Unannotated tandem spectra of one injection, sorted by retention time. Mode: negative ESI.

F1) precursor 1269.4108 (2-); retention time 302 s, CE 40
179.6371:9 186.0763:35 204.7947:10 214.0711:25 216.0510:11 280.0427:86 300.0711:14 418.0378:12 543.0836:16 887.2707:29 1072.3278:88 1072.8284:49 1213.4398:100 1213.9417:69 1214.4468:17 1235.4260:35 1235.9255:19 1246.4031:14 1250.8834:21 1251.3868:30 1251.8888:16 2306.7600:15

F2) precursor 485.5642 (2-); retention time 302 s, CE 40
78.9577:100 96.9682:30 111.0187:55 134.0458:58 180.0343:20 216.3467:19 303.4391:34 420.8297:19 424.0166:19 485.5673:41 695.1882:31

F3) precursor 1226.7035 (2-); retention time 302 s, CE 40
177.0157:17 186.0759:13 198.0399:16 214.0712:100 215.0747:25 216.0506:23 221.0057:20 280.0432:67 281.0464:18 300.0722:18 306.5944:13 449.1777:12 688.2195:29 689.2214:27 690.2228:15 1081.8622:11 1132.3923:35 1132.8893:27 1213.4445:16 1213.9426:14 1216.9303:29 1217.4253:26

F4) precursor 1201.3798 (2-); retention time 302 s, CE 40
214.0713:61 303.4497:66 318.2866:38 352.8279:41 458.2715:55 601.0984:44 1150.4146:100 1192.4381:70 1213.4408:78 1289.7074:45 1865.1149:48 2301.0813:81

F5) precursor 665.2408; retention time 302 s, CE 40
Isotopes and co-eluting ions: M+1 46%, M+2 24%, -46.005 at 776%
102.0548:18 123.0037:9 128.0338:100 146.0450:20 176.9586:10 220.9009:25 220.9257:18 619.2383:27 621.2557:33

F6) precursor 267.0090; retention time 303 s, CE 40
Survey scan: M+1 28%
114.9989:31 115.0118:31 119.0102:84 124.0304:34 129.0585:30 130.0901:35 142.8248:35 142.9936:43 163.0000:100 164.9963:35 172.0134:30 183.0054:46 203.0139:32 220.8761:47 220.9156:39 224.8424:45 267.0126:66

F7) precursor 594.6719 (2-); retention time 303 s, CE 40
87.4467:34 99.0073:100 101.0228:43 101.6579:37 105.6066:34 114.0024:31 119.9761:35 238.1345:34 303.4451:68 574.6196:44 594.6788:41 695.8630:71 1021.3207:43

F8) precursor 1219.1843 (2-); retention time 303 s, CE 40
198.0399:6 214.0712:45 216.0500:11 280.0430:9 300.0721:7 688.2174:6 1185.7532:7 1186.0895:5 1186.4327:7 1213.4414:100 1213.9358:86 1214.4332:49 1214.9293:21 1215.4452:8 1224.4292:83 1224.9274:86 1225.4237:48 1225.9224:22 1226.4321:10

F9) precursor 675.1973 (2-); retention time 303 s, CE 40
99.0073:79 101.0233:22 113.0232:41 128.0344:18 161.0452:19 213.1585:15 217.9044:71 217.9312:100 221.0656:17 230.8797:15 303.4435:22 383.1208:43 463.1414:21 484.1445:35 484.6423:27 515.1672:18 545.1805:25 565.1733:58 565.6738:37 575.2728:16 707.2276:19 1200.2278:17

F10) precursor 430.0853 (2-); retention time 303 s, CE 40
69.4840:5 69.7856:5 78.9577:100 89.4554:5 96.9686:10 134.0457:30 158.9245:13 162.0427:6 237.3551:5 294.0842:6 303.4550:10 382.5497:36 383.0533:9 618.1795:5 680.7192:5 686.1550:7

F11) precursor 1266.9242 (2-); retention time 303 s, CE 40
186.0774:9 214.0713:10 280.0438:14 296.0081:19 303.4633:11 577.0587:24 695.8528:9 887.2677:9 903.2374:12 925.2188:7 1069.3268:99 1069.8287:100 1070.3351:29 1224.9323:7 1235.4292:8 1235.9072:9 1243.4022:41 1243.9087:32 1244.3986:16 1532.4362:7 1909.0851:7 2298.4407:7

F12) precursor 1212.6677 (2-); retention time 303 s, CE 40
186.0759:7 198.0397:15 214.0713:100 216.0502:27 258.0612:9 300.0715:18 303.3466:9 318.0817:7 1020.3694:5 1113.9147:17 1119.8961:10 1176.4399:7 1204.4358:17

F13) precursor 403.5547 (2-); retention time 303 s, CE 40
61.3388:14 63.8829:16 78.9578:100 103.6874:12 130.8882:13 134.0455:32 218.9471:13 218.9916:34 219.0280:28 219.0709:16 224.8277:19 224.8497:22 267.2338:50 293.5054:13 459.5424:14

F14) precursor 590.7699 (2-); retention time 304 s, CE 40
88.0393:35 99.3249:10 99.4471:10 102.5611:10 113.0345:90 127.0496:14 128.0345:11 174.7722:11 184.0709:13 201.0983:24 211.6885:9 264.1125:14 303.4359:28 458.7092:23 480.7135:36 481.2157:23 559.7606:26 581.7648:65 582.2675:22 590.7727:100 698.1573:21

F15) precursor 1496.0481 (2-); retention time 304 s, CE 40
214.0713:23 215.0744:2 216.0506:9 218.0851:2 234.0608:2 258.0618:3 300.0716:6 318.0824:3 374.1148:1 1171.4342:1 1192.4355:3 1192.9288:2 1213.4404:3 1214.4448:2 1396.5157:2 1397.0259:2 1402.5256:1 1487.0394:9 1487.5386:10 1488.0372:5 1488.5323:2 1496.0436:100

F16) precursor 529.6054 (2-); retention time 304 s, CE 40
78.9578:70 96.9684:20 100.0027:100 100.0391:6 111.0186:46 133.0376:4 134.0457:20 144.0290:90 148.0616:58 174.9793:4 211.0001:30 303.4327:5 303.4663:4 324.0504:5 328.0454:6 346.0553:13 609.1589:11 695.6940:4 915.1835:38 916.1948:6

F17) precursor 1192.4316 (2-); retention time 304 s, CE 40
186.0760:2 198.0396:3 214.0713:18 215.0747:1 216.0507:5 218.1584:1 218.1850:1 258.0612:1 298.0946:1 298.2192:1 300.0717:3 318.0825:1 1092.9130:2 1093.4073:1 1098.8966:2 1099.3911:1 1155.4399:1 1155.9435:1 1183.4418:2 1183.9314:3 1184.4219:1 1192.4395:100

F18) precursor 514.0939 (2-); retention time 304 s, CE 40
78.9577:40 80.0407:7 96.9685:17 103.8813:7 111.0187:45 134.0459:100 195.8621:7 211.0007:24 217.0471:16 217.0829:33 261.0745:27 303.4413:18 598.4537:7 695.9216:17 766.1182:9 915.5814:7

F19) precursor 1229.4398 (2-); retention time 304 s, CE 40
198.0393:8 214.0713:51 215.0744:10 216.0495:14 300.0709:9 303.4558:8 1135.3754:5 1212.9404:38 1213.4324:49 1213.9338:44 1214.4246:22 1214.9410:10 1219.9580:6 1224.4312:10 1224.9402:21 1225.4229:7 1225.9357:7 1229.4299:100 1232.9156:11 1233.4216:6 1233.9045:6 1236.4330:7

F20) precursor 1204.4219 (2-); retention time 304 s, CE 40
186.0760:2 198.0394:4 214.0713:18 215.0728:2 216.0497:3 221.0063:2 246.9920:1 280.0424:2 300.0713:4 301.1001:1 303.4221:2 303.4594:2 695.9711:3 1110.3896:2 1110.8958:3 1111.3915:2 1194.9246:3 1195.4230:3 1204.4286:100 1213.9382:3 1214.4417:3 1464.9121:1

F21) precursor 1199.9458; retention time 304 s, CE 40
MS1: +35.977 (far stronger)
83.0490:36 85.0284:77 100.0390:69 107.9232:25 109.0283:34 115.0024:48 126.0550:39 127.0387:61 150.9322:27 187.0143:26 214.0712:100 465.3837:28 663.1448:32 698.1489:29 1134.9260:41

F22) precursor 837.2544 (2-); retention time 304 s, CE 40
161.0443:23 221.0658:33 224.8438:24 224.8653:22 293.2152:23 383.1226:43 516.1587:22 596.1943:24 646.1993:32 677.2150:51 697.2280:24 727.2229:100 727.7219:50 759.5710:34 1246.5273:23 1440.5051:26

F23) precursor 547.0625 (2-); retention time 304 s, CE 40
76.3425:10 78.9578:100 84.9839:9 128.0338:11 143.0454:11 237.7018:9 303.4336:18 303.4702:13 408.7852:9 547.0662:50 566.0593:10 605.5596:10 644.6425:9 694.8115:18

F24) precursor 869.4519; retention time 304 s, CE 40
118.9233:11 127.0495:12 151.0293:11 159.8133:11 162.1638:11 218.7681:100 246.0105:12 389.1610:12 825.4269:25 869.4497:18

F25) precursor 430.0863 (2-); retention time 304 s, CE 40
78.9578:100 134.0462:26 158.9238:7 211.0007:4 303.4399:10 315.0224:7 339.0780:5 382.5500:29 383.0516:10 695.7656:6

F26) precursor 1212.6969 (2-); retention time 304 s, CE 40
186.0760:7 198.0398:15 214.0714:100 216.0503:27 258.0613:9 300.0716:18 303.3467:9 318.0818:6 1020.3702:4 1113.9148:15 1119.8953:8 1176.4391:7 1204.4357:16 1214.4596:4

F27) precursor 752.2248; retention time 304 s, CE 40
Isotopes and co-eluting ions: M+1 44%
109.0267:10 128.0341:43 140.9203:9 155.9529:10 168.0266:60 198.0106:11 218.1305:100 223.2853:12 297.0705:33 623.1898:16 652.4671:13 752.2227:52

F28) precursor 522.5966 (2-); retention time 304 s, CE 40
78.9577:44 96.9688:8 100.0028:23 102.0549:22 111.0186:15 118.0500:20 128.0342:100 134.0462:22 136.0395:15 139.0130:9 144.0293:21 146.0451:31 160.0254:17 162.8575:8 257.5137:9 303.4291:8 303.4615:10 333.7587:9 463.0724:17 694.8255:11 843.3556:8 955.0851:10

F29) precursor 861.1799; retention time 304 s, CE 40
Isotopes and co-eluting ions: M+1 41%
78.9578:100 121.1511:7 134.0459:23 158.9245:39 272.9568:11 311.9751:5 339.0772:8 408.0134:19 613.5054:6 696.8060:6 752.6481:5 766.1059:42

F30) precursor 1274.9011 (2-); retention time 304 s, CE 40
214.0715:14 244.1622:5 280.0452:5 303.4509:7 1077.7950:5 1139.9216:5 1225.4279:5 1225.9036:7 1226.9060:5 1251.3893:13 1251.9001:9 1252.3925:14 1256.3911:8 1274.8862:100

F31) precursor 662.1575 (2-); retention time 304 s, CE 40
128.0340:63 149.1190:11 152.7883:9 210.0847:10 220.6252:48 230.4894:8 321.2473:9 357.0908:12 389.0589:11 469.4002:10 662.1514:100 1002.6018:12 1268.5947:11

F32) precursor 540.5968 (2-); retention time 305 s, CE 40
77.3476:15 78.9578:83 88.0389:13 90.7630:13 92.4072:12 96.9686:16 100.0028:100 100.0394:16 108.4344:13 111.0187:18 116.4513:13 128.0341:25 144.0286:92 148.0614:83 196.3759:16 303.4572:34 609.1575:21 695.6967:27 937.1650:39

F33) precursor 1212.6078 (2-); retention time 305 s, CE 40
186.0760:8 198.0398:15 214.0713:100 216.0503:27 258.0613:9 300.0716:19 303.3466:10 318.0818:6 1020.3688:6 1113.9152:16 1119.8951:10 1176.4390:8 1204.4354:18

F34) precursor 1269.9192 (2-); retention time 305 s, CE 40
177.0159:11 186.0763:34 214.0712:17 221.0063:10 280.0432:100 543.0828:22 887.2637:28 898.2606:12 909.2413:10 1072.3379:84 1072.8383:78 1073.3391:29 1213.4436:41 1213.9390:35 1214.4340:16 1235.4194:33 1235.9260:25 1236.4274:16 1251.3986:20 1251.9006:14 2306.7532:15 2307.7524:12

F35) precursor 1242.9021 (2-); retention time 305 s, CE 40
186.0768:6 214.0715:24 216.0514:10 280.0435:22 296.0087:12 300.0727:6 577.0564:12 688.2252:10 887.2772:8 903.2369:7 1069.3242:57 1069.8264:46 1070.3403:12 1204.9398:18 1205.4355:11 1205.9302:7 1224.4482:19 1224.9324:100 1225.4240:53 1225.9272:18 1233.8857:7 1242.9200:64

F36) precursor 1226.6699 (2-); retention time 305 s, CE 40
177.0157:16 186.0765:13 198.0403:16 214.0712:100 215.0749:21 216.0506:24 217.7990:14 221.0053:20 280.0434:64 281.0463:18 300.0715:15 306.5940:12 688.2188:22 689.2236:22 690.2260:13 1081.8639:13 1126.3932:9 1132.3947:30 1132.8844:27 1213.4492:9 1216.9342:24 1217.4277:34

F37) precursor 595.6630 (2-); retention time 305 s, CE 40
96.6891:11 96.9679:14 97.0778:11 107.4972:11 111.0179:12 128.0342:17 134.0457:15 158.9244:33 218.2949:100 218.3210:26 272.9573:18 303.4458:13 384.9829:12 402.9966:25 595.6580:92

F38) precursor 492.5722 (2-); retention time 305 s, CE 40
78.9578:44 88.0387:8 111.0183:37 152.9959:9 217.6029:19 217.6283:100 228.0455:13 267.2331:18 284.8897:9 295.2639:25 429.3934:8 492.5731:15 668.8678:8 757.1226:9

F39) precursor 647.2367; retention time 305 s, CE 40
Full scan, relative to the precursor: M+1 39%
53.0410:11 64.0073:13 78.9580:16 84.0444:15 128.0342:100 130.0497:13 146.0450:20 264.2411:15 301.1040:27 345.1294:13 596.6806:16 647.2398:50

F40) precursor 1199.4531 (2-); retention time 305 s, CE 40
182.7186:6 214.0714:36 216.0502:13 303.4326:12 303.4664:13 313.8641:7 672.9586:7 694.5124:8 695.9916:12 712.3099:6 888.9083:7 1113.9060:9 1134.9125:13 1148.9252:33 1149.4259:11 1190.4371:24 1190.9399:18 1191.4489:11 1199.4355:100 2298.6438:10

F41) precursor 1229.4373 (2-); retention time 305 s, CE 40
214.0710:34 215.0747:7 216.0510:11 300.0731:5 1020.3986:4 1191.9686:4 1212.9425:12 1213.4373:24 1213.9406:24 1214.4393:9 1214.9379:7 1219.9355:5 1220.4376:6 1220.9377:5 1224.4474:6 1224.9336:9 1225.4252:6 1229.4297:100 1232.9222:4 1235.4211:5 2014.8104:4 2300.5852:4

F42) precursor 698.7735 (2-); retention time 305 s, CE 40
100.0389:6 112.0388:4 128.0338:7 153.0653:2 154.0492:2 155.0802:2 158.0335:2 158.9231:2 184.0605:2 223.7697:3 236.8771:2 260.1236:3 274.0916:2 290.2939:2 371.1597:2 477.1706:4 521.2231:2 654.2521:2 689.7615:2 690.2679:2 698.7736:100 883.3454:2

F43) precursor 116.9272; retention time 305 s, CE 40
73.0282:2 99.9245:18 100.9248:1 116.9276:100

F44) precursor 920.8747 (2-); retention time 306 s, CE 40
127.0499:8 128.0341:34 129.0656:9 142.0500:7 143.0815:6 171.0764:8 189.0872:7 202.0712:17 216.1341:8 238.1189:17 260.1249:14 282.1093:22 300.1190:8 371.1566:30 389.1672:10 405.1502:7 548.2092:19 660.2736:36 661.2762:6 902.3641:12 911.3641:7 920.8727:100

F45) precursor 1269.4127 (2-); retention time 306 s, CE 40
186.0759:35 214.0710:17 221.0052:10 280.0436:100 543.0833:25 561.0948:12 670.2064:10 887.2681:31 889.2582:11 909.2518:15 1072.3309:98 1072.8334:78 1073.3198:28 1213.4426:41 1213.9397:37 1214.4392:14 1235.4275:35 1235.9180:35 1236.4207:14 1251.3899:22 1251.8926:16 2306.7266:18

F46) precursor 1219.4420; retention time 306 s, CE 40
85.0282:88 100.0390:100 113.0225:42 126.0552:41 127.0387:59 154.0492:36 214.0720:77 258.9214:23 372.2513:24 386.4106:27 497.7485:25 695.7213:35 866.6790:24 955.8765:26

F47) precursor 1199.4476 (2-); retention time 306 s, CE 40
214.0714:35 216.0517:6 224.8503:10 344.6690:5 603.8342:4 1134.9139:9 1135.4432:6 1148.9174:17 1149.4028:11 1190.4363:12 1190.9319:13 1199.4420:100

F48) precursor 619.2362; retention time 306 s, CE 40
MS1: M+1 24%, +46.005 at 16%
78.9579:6 102.0549:16 128.0341:100 146.0449:21 188.1192:5 195.0765:4 232.1086:11 239.0661:6 257.0792:6 275.0871:6 601.2308:8 603.2330:4 619.2370:49

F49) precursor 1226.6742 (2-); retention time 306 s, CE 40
177.0157:18 198.0403:15 214.0712:100 215.0749:20 216.0508:22 219.5535:19 221.0063:22 280.0433:64 281.0476:19 300.0715:16 306.5942:11 449.1774:11 688.2183:25 689.2246:22 690.2258:15 1081.8729:14 1126.4038:12 1132.3927:28 1132.8809:21 1216.9358:34 1217.4259:37 1217.9329:12

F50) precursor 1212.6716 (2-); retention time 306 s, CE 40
186.0761:8 198.0399:16 214.0713:100 216.0504:27 258.0614:8 300.0717:17 303.3462:9 318.0821:6 1020.3685:5 1113.9148:15 1119.8964:9 1176.4369:6 1204.4349:16 1204.9203:5 1214.4512:7

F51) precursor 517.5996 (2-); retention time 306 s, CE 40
74.4697:10 78.9579:45 85.5826:8 86.8830:8 110.0349:20 111.0187:59 128.0342:22 134.0459:17 160.0257:11 211.0004:11 217.7429:100 217.7686:18 261.4617:8 303.4638:12 438.0744:24 451.0627:19 514.8334:9

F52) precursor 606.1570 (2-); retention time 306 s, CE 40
96.9683:12 111.0190:11 114.7657:8 121.2699:9 128.0344:12 154.0500:10 158.9244:37 186.7133:8 217.7064:16 217.7481:19 224.8456:10 254.3129:8 402.9947:31 469.8633:8 497.5696:8 516.4297:9 606.1603:100 680.6491:11 809.3296:17 873.5108:8 895.8855:9 1081.2179:9

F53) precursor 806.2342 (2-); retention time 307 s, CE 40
113.0230:25 117.0174:21 142.1292:15 148.9145:14 179.0553:19 218.2049:38 218.2310:100 221.0658:32 352.5021:12 383.1186:42 464.7892:13 545.1691:21 565.1664:22 565.6638:27 596.1910:17 646.1944:63 707.2279:21 756.2285:82 756.7253:32 806.2337:99 821.8024:14 837.8389:15

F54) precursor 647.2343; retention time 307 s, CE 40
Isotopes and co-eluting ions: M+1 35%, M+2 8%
78.9578:9 102.0547:15 128.0340:100 130.0498:11 146.0444:21 189.0861:11 213.0876:7 257.0776:11 260.1035:7 301.1032:10 356.3423:6 371.1340:6 629.2289:11 647.2319:58

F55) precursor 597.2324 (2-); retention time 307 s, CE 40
89.0231:18 128.0340:10 158.9243:6 195.8462:5 213.0975:6 303.4508:11 339.0836:6 345.4920:6 500.9614:7 597.2368:100 657.0679:6 680.2556:10 694.7606:6 924.5546:6

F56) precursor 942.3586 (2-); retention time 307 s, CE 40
195.7822:2 196.4216:2 201.6178:2 224.8433:3 224.8648:2 238.1149:7 238.1391:2 247.0668:2 278.1108:2 282.1042:4 304.0894:2 349.1439:2 367.1584:3 376.1931:2 377.1790:2 391.1098:2 393.1346:5 411.1473:6 739.2789:2 853.2998:2 898.3651:2 942.3499:100

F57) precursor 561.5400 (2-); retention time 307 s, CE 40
78.9578:100 108.2524:7 158.9237:8 180.6936:7 198.7016:7 219.2615:44 226.0826:8 389.6151:7 425.5043:7 561.5428:16 611.5355:8 739.0555:10

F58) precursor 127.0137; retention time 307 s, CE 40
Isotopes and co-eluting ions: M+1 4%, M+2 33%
58.9945:4 65.0236:3 71.0124:6 83.0490:4 85.0282:7 86.0235:8 99.0075:6 100.0387:5 127.0135:100

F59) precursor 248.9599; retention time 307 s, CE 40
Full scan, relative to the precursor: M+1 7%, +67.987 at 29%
101.0193:7 112.9843:100 116.9944:5 145.0098:7 165.0151:6 185.0227:7

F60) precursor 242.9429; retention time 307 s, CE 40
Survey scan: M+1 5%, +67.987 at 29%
118.9650:21 146.9600:67 174.9551:100 198.9996:4

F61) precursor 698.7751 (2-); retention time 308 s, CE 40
96.9681:3 100.0387:8 107.7905:2 112.0385:2 128.0338:16 146.0452:3 154.0487:2 158.9228:3 166.0491:3 167.4950:2 218.8479:18 293.0764:5 339.0797:3 352.2130:2 371.1565:3 422.1242:3 477.1688:4 689.7748:3 698.7729:100 787.7443:2 1351.3380:3

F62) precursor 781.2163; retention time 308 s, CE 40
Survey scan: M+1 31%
78.9578:100 96.9683:13 99.1254:5 134.0455:11 158.9247:7 224.8482:8 272.9581:6 339.0778:9 408.0058:5 686.1446:32 781.2217:7

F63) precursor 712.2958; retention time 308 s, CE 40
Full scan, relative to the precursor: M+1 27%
74.9236:8 78.9578:10 102.0552:18 128.0341:100 146.0451:31 197.9193:9 712.3011:58

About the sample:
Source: Edwardsiella tarda
MS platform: Agilent 6470A
Time: 5 h
Material: Bacterial cells
Treatment: control (no arginine)
Medium: M9 minimal medium
Strain: ATCC 15947
Run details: sample source: Wild-type
Project: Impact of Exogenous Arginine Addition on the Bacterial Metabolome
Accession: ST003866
